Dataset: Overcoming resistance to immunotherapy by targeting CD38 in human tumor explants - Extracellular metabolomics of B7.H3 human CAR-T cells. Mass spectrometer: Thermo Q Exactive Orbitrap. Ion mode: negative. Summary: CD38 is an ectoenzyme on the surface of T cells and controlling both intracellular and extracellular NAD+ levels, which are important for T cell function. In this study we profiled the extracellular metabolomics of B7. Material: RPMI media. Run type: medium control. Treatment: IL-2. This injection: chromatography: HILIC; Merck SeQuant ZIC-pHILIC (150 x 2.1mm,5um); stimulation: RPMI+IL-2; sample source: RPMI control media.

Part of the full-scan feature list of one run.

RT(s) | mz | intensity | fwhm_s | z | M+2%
670 | 469.063 | 1.3e6 | 15 | 1 | 8
670 | 641.157 | 1.2e6 | 7 | 1 | -
670 | 124.040 | 1.1e6 | 519 | - | -
670 | 663.138 | 5.4e5 | 10 | - | -
670 | 468.067 | 3.9e5 | 13 | - | -
670 | 135.047 | 3.1e5 | 9 | - | -
670 | 405.127 | 2.5e5 | 16 | - | -
670 | 136.035 | 2.5e5 | 16 | - | -
670 | 215.114 | 2.3e5 | 13 | - | -
670 | 457.994 | 2.2e5 | 13 | - | -
670 | 178.072 | 2.0e5 | 18 | - | -
671 | 135.071 | 4.2e5 | 6 | - | -
671 | 135.040 | 2.3e5 | 12 | - | -
671 | 423.259 | 2.2e5 | 12 | - | -
671 | 426.913 | 1.9e5 | 18 | - | -
672 | 565.161 | 3.1e5 | 9 | - | -
672 | 72.993 | 2.8e5 | 14 | - | -
673 | 228.996 | 1.5e6 | 27 | - | -
673 | 96.977 | 7.1e5 | 74 | - | -
673 | 163.113 | 3.4e5 | 322 | - | -
673 | 217.119 | 3.3e5 | 13 | - | -
673 | 161.026 | 3.1e5 | 20 | - | -
673 | 556.978 | 2.7e5 | 10 | - | -
673 | 423.251 | 2.2e5 | 10 | - | -
673 | 546.093 | 1.9e5 | 13 | - | -
674 | 437.018 | 1.7e6 | 13 | 1 | -
674 | 157.011 | 1.1e6 | 17 | - | -
674 | 456.992 | 1.1e6 | 13 | - | -
674 | 145.098 | 7.8e5 | 14 | - | -
674 | 105.757 | 3.8e5 | 15 | - | -
674 | 306.051 | 3.2e5 | 15 | - | -
674 | 152.986 | 2.8e5 | 12 | - | -
674 | 422.790 | 2.2e5 | 13 | - | -
674 | 342.947 | 2.0e5 | 17 | - | -
675 | 351.037 | 2.3e6 | 17 | - | -
675 | 279.052 | 1.1e6 | 15 | - | -
675 | 326.973 | 9.8e5 | 17 | - | -
675 | 378.036 | 6.9e5 | 16 | - | -
675 | 350.041 | 6.2e5 | 17 | - | -
675 | 458.999 | 4.9e5 | 14 | - | -
